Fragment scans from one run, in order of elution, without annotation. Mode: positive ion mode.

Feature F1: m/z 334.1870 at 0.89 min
97.086;36
99.078;23
101.043;39
109.125;23
111.065;13
113.055;41
115.113;23
123.045;14
149.123;21
155.109;15
157.092;13
167.096;23
169.069;36
171.082;35
257.202;14
299.075;31
316.084;26
317.170;100

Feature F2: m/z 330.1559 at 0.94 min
169.018;3
181.122;3
186.107;6
207.152;9
245.010;5
253.064;14
255.062;11
256.164;4
267.124;5
268.164;3
269.337;3
270.212;5
271.035;4
272.285;4
295.123;18
312.028;28
313.112;100

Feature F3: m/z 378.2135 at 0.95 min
99.044;81
113.059;43
141.092;51
147.089;42
173.144;48
295.163;48
360.114;100

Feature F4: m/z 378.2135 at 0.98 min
97.074;20
99.066;24
111.111;31
113.042;16
114.940;29
137.125;10
139.036;12
141.083;37
157.030;27
187.139;11
248.149;27
293.117;13
318.141;23
320.850;11
337.156;15
343.225;30
360.097;100
361.143;69

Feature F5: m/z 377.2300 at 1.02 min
163.147;8
211.081;8
219.076;14
221.024;9
291.240;7
303.162;12
312.996;9
315.260;12
317.127;46
319.218;30
331.189;13
333.178;16
334.151;8
341.017;16
342.137;10
348.388;8
359.202;100
360.320;39

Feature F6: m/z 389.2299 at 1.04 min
269.162;15
275.045;7
284.974;10
291.076;8
293.227;10
303.877;11
315.244;10
317.280;8
329.229;24
330.198;8
331.241;26
333.075;7
343.288;8
344.898;23
347.230;8
353.025;8
371.157;100
372.286;59

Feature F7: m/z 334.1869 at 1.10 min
97.120;41
99.138;28
101.122;43
113.075;26
115.105;33
123.070;15
131.023;12
141.132;12
149.024;29
157.168;14
167.141;27
169.194;26
171.146;40
204.180;9
274.227;8
299.168;27
316.271;27
317.221;100

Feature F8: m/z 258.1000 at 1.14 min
183.127;6
194.162;3
197.947;5
199.045;5
212.871;7
223.087;10
240.075;32
241.184;100

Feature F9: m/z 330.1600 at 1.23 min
167.205;5
169.157;10
186.161;10
207.173;19
245.151;6
253.200;15
255.232;5
256.246;5
267.039;4
270.293;5
271.286;8
272.162;9
284.229;4
285.278;7
295.151;20
312.269;30
313.119;100
313.758;4

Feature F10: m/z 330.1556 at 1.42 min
155.204;4
169.102;9
182.035;4
186.129;6
197.142;6
207.242;11
225.184;5
245.018;8
253.146;16
267.167;10
270.340;7
271.206;5
272.211;4
284.305;4
295.219;13
312.221;33
313.196;100
314.104;5

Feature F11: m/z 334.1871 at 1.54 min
99.119;19
101.056;39
109.041;26
111.138;15
113.087;22
115.109;44
123.113;12
149.101;26
157.065;17
167.101;24
169.081;31
171.085;32
203.912;16
257.150;11
275.108;12
299.039;30
316.048;34
317.104;100

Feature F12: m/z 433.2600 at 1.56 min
127.151;14
141.091;27
211.097;15
225.087;12
247.044;14
275.112;26
289.129;25
320.913;34
321.950;18
322.997;26
345.140;32
359.216;15
371.072;19
373.065;47
387.169;18
388.913;16
415.236;100
416.327;59

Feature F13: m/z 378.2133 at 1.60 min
95.100;10
97.129;28
98.979;26
101.096;14
111.123;14
113.088;24
115.080;21
121.036;14
123.033;33
139.115;9
141.153;14
157.083;16
293.043;10
318.258;51
333.093;15
343.151;44
360.142;100
361.127;81

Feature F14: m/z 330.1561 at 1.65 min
169.103;4
183.108;3
186.129;5
207.178;2
235.185;2
241.908;2
245.090;1
253.205;8
255.201;2
256.283;2
267.212;2
269.162;2
270.228;4
285.172;3
288.083;1
295.220;6
313.176;34
330.156;100

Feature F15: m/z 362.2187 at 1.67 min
97.112;11
99.059;10
101.128;7
111.129;4
113.070;13
157.138;15
181.098;8
215.187;5
270.904;5
285.165;6
299.112;8
302.196;9
302.950;9
318.064;5
319.011;5
327.158;18
344.082;20
345.090;100

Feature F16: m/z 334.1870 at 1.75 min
97.056;34
99.016;24
101.097;42
109.058;29
111.074;28
113.051;34
115.043;44
123.104;20
131.111;19
149.046;33
157.137;15
167.118;19
169.026;49
171.103;39
257.129;16
299.117;29
316.236;34
317.128;100

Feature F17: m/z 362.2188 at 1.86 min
97.038;7
99.114;16
101.105;6
111.112;5
113.051;12
127.170;4
232.267;4
277.057;4
295.078;7
299.157;7
302.358;10
303.203;7
309.092;6
319.114;6
327.072;17
334.378;4
344.162;38
345.144;100

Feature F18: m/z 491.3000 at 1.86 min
164.920;43
250.892;27
322.074;34
324.128;30
357.149;64
359.264;32
371.160;100
399.761;35
421.931;34
429.722;30

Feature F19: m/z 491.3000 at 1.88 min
311.176;9
371.120;11
387.272;10
403.204;13
417.182;11
419.132;9
431.142;33
432.177;12
433.175;40
435.073;28
442.937;9
445.309;9
447.046;24
447.977;14
449.171;12
455.333;12
473.110;100
474.318;36

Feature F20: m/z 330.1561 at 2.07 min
167.116;1
169.097;3
182.957;2
186.062;5
187.142;2
207.156;5
253.085;4
255.164;2
267.205;4
270.240;5
271.144;3
272.157;3
284.297;2
285.223;3
295.125;3
312.160;11
313.143;40
330.151;100

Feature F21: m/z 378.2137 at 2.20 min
97.065;18
99.044;19
101.060;11
113.060;12
115.075;11
139.077;9
142.100;11
142.939;23
144.064;100
198.897;25
257.998;12
278.854;24
279.851;24
279.978;38
280.849;54
298.859;12
354.925;15
360.112;11

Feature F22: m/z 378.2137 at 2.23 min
99.096;16
101.083;11
111.117;12
113.096;7
115.066;7
141.089;15
142.074;7
155.205;9
157.059;17
243.269;7
248.197;9
279.992;6
318.126;8
332.409;7
343.193;18
350.288;10
360.223;84
361.195;100

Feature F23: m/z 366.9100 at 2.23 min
109.101;12
123.080;24
123.113;11
127.075;11
149.027;13
153.090;16
164.921;30
181.085;16
245.115;16
251.916;100
268.897;17
269.926;40
279.154;17
307.154;17
348.216;15
349.128;11
349.165;15
349.233;14

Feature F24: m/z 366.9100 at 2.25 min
123.078;5
179.092;7
237.190;10
251.989;10
253.143;7
265.282;6
267.160;5
268.895;67
269.876;20
279.094;4
305.267;4
307.259;14
309.169;15
321.178;11
331.233;5
348.375;23
349.251;100
349.944;13

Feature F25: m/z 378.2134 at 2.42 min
101.121;16
113.050;27
122.998;27
125.067;10
139.169;12
141.127;17
157.089;26
169.206;11
211.095;9
248.182;18
318.260;13
320.354;10
337.084;12
342.334;12
343.147;29
360.219;100
361.254;95
370.068;12

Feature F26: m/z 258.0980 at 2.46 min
198.037;5
212.097;5
213.183;9
223.175;14
226.159;3
240.140;21
241.105;100

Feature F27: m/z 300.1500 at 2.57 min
161.008;3
166.174;4
179.150;4
199.006;4
219.106;4
237.022;6
239.205;15
241.238;4
254.089;10
255.217;3
265.203;5
268.142;3
282.186;22
283.151;100

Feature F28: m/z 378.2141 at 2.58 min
124.914;5
128.954;100
163.190;5
186.912;8
206.784;6
234.129;6
234.919;15
254.060;6
266.899;7
271.768;6
296.955;8
347.389;6
354.845;5

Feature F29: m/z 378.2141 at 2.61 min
99.131;29
113.092;20
115.085;24
195.214;19
248.147;32
290.214;27
291.145;29
292.961;68
296.116;43
297.026;18
317.187;31
318.143;29
319.268;44
320.326;29
321.037;26
343.232;30
360.335;93
361.277;100

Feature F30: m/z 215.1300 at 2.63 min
97.044;5
123.131;7
132.929;6
141.165;10
147.194;4
151.030;3
155.107;20
169.164;12
171.032;4
173.159;6
174.167;6
179.217;10
182.111;6
183.076;14
187.105;15
197.076;84
198.237;5
215.127;100

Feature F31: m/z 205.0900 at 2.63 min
103.013;4
145.024;10
145.102;3
147.003;26
159.080;5
159.117;9
163.112;10
164.921;100
177.092;6
177.128;5
178.961;4

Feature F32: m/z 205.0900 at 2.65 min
99.068;3
104.915;13
113.126;13
131.061;16
135.181;14
145.159;13
147.002;100
149.087;79
161.125;24
163.087;56
169.201;8
177.100;94
184.992;7
187.192;81
188.097;10
205.086;4

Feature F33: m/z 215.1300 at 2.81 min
95.038;10
105.006;6
123.143;5
157.058;21
159.055;6
165.172;5
169.070;64
171.003;8
187.141;15
197.059;100
198.201;9
200.079;4

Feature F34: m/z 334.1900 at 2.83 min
97.088;32
99.051;23
101.125;20
109.033;18
111.121;22
113.149;24
115.121;22
123.016;17
131.095;15
139.172;11
149.107;24
157.131;17
167.197;11
169.132;15
171.129;30
299.172;19
316.245;34
317.118;100

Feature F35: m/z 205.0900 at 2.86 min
95.131;10
105.123;5
107.073;4
123.074;5
145.158;23
147.121;35
149.095;100
159.097;11
161.127;25
163.192;51
176.141;6
177.130;45
187.133;85
202.186;4

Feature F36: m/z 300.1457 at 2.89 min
96.100;3
112.150;4
123.121;4
181.147;4
212.126;4
215.045;3
226.144;3
240.097;7
241.115;8
247.019;3
254.208;9
256.287;4
258.101;7
264.257;5
265.262;3
268.325;4
282.161;56
283.133;100

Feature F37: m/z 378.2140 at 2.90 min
97.065;64
99.044;65
101.060;56
113.060;45
121.029;40
123.081;44
128.954;100
131.071;38
171.877;32
296.951;36
317.380;36

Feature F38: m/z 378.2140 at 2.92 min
97.081;14
99.027;30
111.137;23
113.087;27
115.082;19
123.051;16
125.060;13
140.961;25
157.087;15
292.817;23
316.999;14
318.079;22
331.663;24
334.243;15
337.047;22
343.073;63
360.113;94
361.086;100

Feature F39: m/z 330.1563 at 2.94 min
138.087;4
145.096;4
169.131;9
186.119;8
207.160;7
244.999;8
253.160;11
255.137;5
256.178;7
272.196;4
284.271;4
288.131;4
295.221;19
312.167;25
313.108;100

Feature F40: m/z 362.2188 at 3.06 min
97.117;9
99.045;10
109.148;4
111.102;6
113.063;7
115.133;5
123.142;7
141.074;5
157.051;4
263.163;4
299.038;5
302.150;10
303.089;6
303.929;5
317.151;5
327.144;18
344.170;23
345.141;100

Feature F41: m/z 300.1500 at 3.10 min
142.073;5
179.110;5
183.031;9
192.188;4
207.108;5
211.216;9
219.118;3
224.842;3
226.243;4
240.206;9
241.171;3
242.081;3
255.110;7
258.057;4
264.149;8
264.996;4
282.153;57
283.093;100

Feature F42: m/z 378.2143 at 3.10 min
97.065;100
99.044;71
113.059;55
119.034;41
123.080;84
125.060;49
128.971;42
141.091;46
266.302;38
266.317;36
329.663;46
360.199;37
365.833;42

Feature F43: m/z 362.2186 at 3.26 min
95.034;4
97.115;8
99.011;12
113.138;4
115.061;5
123.134;5
157.064;10
277.130;4
285.068;5
299.174;6
300.221;5
302.240;5
302.998;8
317.164;4
318.090;4
327.157;17
344.009;21
345.088;100

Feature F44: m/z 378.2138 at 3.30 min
97.065;84
99.044;100
115.076;72
153.995;44
202.215;53
239.845;38
253.253;42
360.113;42

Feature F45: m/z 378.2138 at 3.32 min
95.109;9
97.128;16
99.132;27
101.067;10
111.142;14
113.107;9
115.158;16
123.090;11
157.113;15
170.843;9
248.232;19
283.190;8
318.233;16
319.148;12
337.133;12
343.039;20
360.185;100
361.179;68

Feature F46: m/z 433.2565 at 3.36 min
141.120;13
211.065;11
289.192;18
313.228;13
319.055;11
320.977;54
322.978;27
329.018;13
335.151;15
345.189;14
373.151;39
375.225;30
387.327;16
389.146;17
397.164;18
398.207;15
415.226;94
416.241;100

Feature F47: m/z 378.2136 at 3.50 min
97.065;50
99.044;100
101.060;52
111.081;33
138.100;40
141.140;38
153.179;36
205.010;48
256.796;50
262.762;43
309.924;41
325.934;41
360.221;45
360.285;32

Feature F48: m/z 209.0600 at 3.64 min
100.112;1
113.060;1
135.081;1
139.124;1
149.097;1
151.076;1
152.144;1
163.112;1
167.107;1
182.191;1
191.107;2
191.144;1
209.061;100

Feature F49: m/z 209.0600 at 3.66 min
111.123;5
113.136;4
121.152;4
135.130;8
139.171;7
149.090;24
151.029;10
152.161;4
153.178;5
163.139;14
167.101;31
177.157;3
182.233;6
191.113;100
192.212;8

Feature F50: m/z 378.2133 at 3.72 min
97.122;24
109.085;12
123.140;22
125.097;11
157.119;25
171.195;12
248.072;13
290.934;24
297.026;12
316.236;12
318.178;27
321.043;11
332.078;14
337.325;20
343.188;40
354.993;11
360.255;100
361.180;87

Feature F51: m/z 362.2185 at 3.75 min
97.065;50
99.044;80
101.060;17
101.999;12
111.082;17
113.060;39
115.075;25
116.053;100
123.081;23
131.072;11
152.985;11
189.056;12
201.077;16
204.940;72
254.945;17
331.695;12
344.192;19

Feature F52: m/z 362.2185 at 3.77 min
95.049;5
99.069;10
101.080;5
111.110;5
113.036;7
115.131;6
123.037;6
127.091;4
157.146;10
180.952;4
285.219;6
295.266;6
299.201;5
302.240;7
303.011;7
327.235;20
344.193;21
345.139;100

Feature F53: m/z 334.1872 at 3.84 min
99.070;17
101.075;34
109.134;20
111.116;14
113.124;32
115.103;33
123.151;16
141.086;13
149.089;19
155.033;17
157.096;12
167.124;22
169.132;29
171.134;31
257.154;16
299.231;18
316.183;45
317.119;100

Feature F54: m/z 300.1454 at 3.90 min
176.205;4
200.076;3
212.198;6
237.254;10
239.925;6
241.033;7
254.208;16
264.247;7
265.150;10
270.219;4
282.173;47
283.095;100

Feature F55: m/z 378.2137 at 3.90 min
97.065;85
99.044;100
115.076;56
123.081;66
203.080;48
315.933;52
360.116;64
360.236;59
363.914;47
371.048;55

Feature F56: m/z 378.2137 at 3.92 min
97.111;30
99.117;28
101.008;20
111.095;22
113.052;22
115.069;34
122.974;31
157.005;37
248.262;22
315.108;20
318.041;31
319.046;21
319.926;20
337.225;40
342.956;51
355.222;21
360.121;74
361.181;100

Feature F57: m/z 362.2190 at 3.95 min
97.065;33
99.044;46
113.060;36
115.075;15
116.053;100
123.081;24
131.070;13
155.070;12
157.086;15
169.084;22
187.214;11
204.941;83
258.236;14
314.975;12
327.144;13

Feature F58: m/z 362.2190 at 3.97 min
97.134;7
99.035;7
101.113;6
113.122;4
115.035;4
123.093;6
157.068;7
191.101;11
232.180;4
277.089;4
285.111;6
299.052;4
302.249;6
303.143;5
305.029;5
327.201;14
344.123;18
345.150;100

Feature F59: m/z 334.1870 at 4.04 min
97.054;44
99.023;16
101.003;40
109.136;20
111.106;23
113.055;28
115.092;27
141.121;15
149.064;37
157.020;19
167.068;31
169.053;36
171.114;36
257.145;27
275.131;14
299.236;23
316.170;29
317.201;100

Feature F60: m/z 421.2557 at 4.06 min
193.201;7
239.236;6
249.119;8
293.051;10
317.279;7
321.212;8
333.259;16
349.282;6
359.293;6
361.211;35
361.986;8
363.133;25
375.392;10
377.206;9
385.064;11
385.868;7
403.205;100
404.170;30

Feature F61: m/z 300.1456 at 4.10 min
196.125;4
207.145;4
212.180;8
225.125;5
237.169;4
240.904;10
242.052;6
254.247;6
255.130;5
256.112;5
265.155;6
282.135;45
283.128;100

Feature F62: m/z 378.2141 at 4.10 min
97.064;100
99.044;70
110.139;39
115.076;60
123.081;74
141.091;41
241.995;36
348.077;53
360.193;53

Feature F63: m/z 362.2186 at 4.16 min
97.105;6
99.062;11
101.121;9
111.127;5
113.126;10
115.049;7
123.051;8
157.072;9
191.136;42
299.147;8
302.197;8
303.155;6
304.194;5
311.329;7
317.242;5
327.093;19
344.100;25
345.158;100

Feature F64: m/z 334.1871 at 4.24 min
97.047;40
99.047;20
101.040;42
109.045;22
112.997;23
115.119;26
123.155;17
131.064;14
141.105;20
149.150;13
157.078;12
167.095;17
169.098;29
171.126;39
274.075;18
299.192;20
316.201;31
317.128;100

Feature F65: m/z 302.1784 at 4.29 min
158.086;100
285.102;4

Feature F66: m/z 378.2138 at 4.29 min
97.065;100
99.044;95
101.060;52
113.060;76
115.076;56
123.081;71
137.096;64
141.093;40
274.245;31
322.373;36
360.186;32
360.245;34

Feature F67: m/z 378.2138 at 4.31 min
97.116;25
99.083;22
101.111;13
113.076;13
115.106;24
123.120;14
141.114;9
142.118;14
157.109;9
248.180;17
293.138;12
318.237;32
334.033;13
337.133;13
342.160;16
343.184;21
360.180;100
361.201;59

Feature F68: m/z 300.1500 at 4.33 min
114.044;3
168.202;3
192.053;5
212.269;6
213.171;3
237.213;4
240.171;12
241.163;14
254.242;6
255.190;9
256.177;6
258.115;4
259.250;5
264.944;7
282.239;44
283.224;100

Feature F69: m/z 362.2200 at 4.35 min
83.110;5
97.043;10
99.103;13
101.130;9
113.038;19
115.119;8
123.134;9
157.191;13
171.068;5
191.176;8
302.159;9
303.142;13
317.301;5
319.109;8
321.313;6
327.214;14
344.230;28
345.152;100

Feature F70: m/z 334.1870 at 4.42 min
97.068;44
99.045;28
101.041;61
109.104;23
111.116;20
113.092;33
115.128;31
149.120;25
155.070;15
157.031;20
167.152;26
169.149;29
171.081;55
204.120;17
257.170;20
299.111;19
316.353;44
317.191;100

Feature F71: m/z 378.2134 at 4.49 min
97.104;25
99.046;33
101.066;14
111.090;25
113.040;29
115.094;22
141.185;22
157.062;26
248.140;21
318.158;19
320.313;13
336.153;16
337.090;12
342.321;15
343.199;14
354.946;14
360.192;100
361.242;69

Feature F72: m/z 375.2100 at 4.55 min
109.119;8
221.220;6
227.091;6
261.185;12
271.172;12
277.159;9
291.217;5
303.095;5
312.936;8
315.025;29
317.044;17
319.090;15
329.285;15
331.267;15
333.054;13
339.316;15
357.161;100
358.245;67

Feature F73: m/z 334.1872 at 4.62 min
97.079;53
99.033;20
101.140;42
109.060;22
111.042;16
113.054;28
115.083;29
123.125;17
131.100;12
149.021;30
156.967;21
167.127;22
169.158;27
171.071;57
257.088;23
299.133;28
316.336;42
317.154;100

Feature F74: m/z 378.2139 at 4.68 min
97.108;23
99.093;53
101.111;21
111.096;29
113.152;31
115.104;29
123.147;24
131.138;31
141.107;18
142.092;21
157.187;23
301.150;15
318.241;19
320.167;23
337.209;28
343.099;30
360.184;78
361.105;100

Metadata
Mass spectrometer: LTQ Velos ETD
Study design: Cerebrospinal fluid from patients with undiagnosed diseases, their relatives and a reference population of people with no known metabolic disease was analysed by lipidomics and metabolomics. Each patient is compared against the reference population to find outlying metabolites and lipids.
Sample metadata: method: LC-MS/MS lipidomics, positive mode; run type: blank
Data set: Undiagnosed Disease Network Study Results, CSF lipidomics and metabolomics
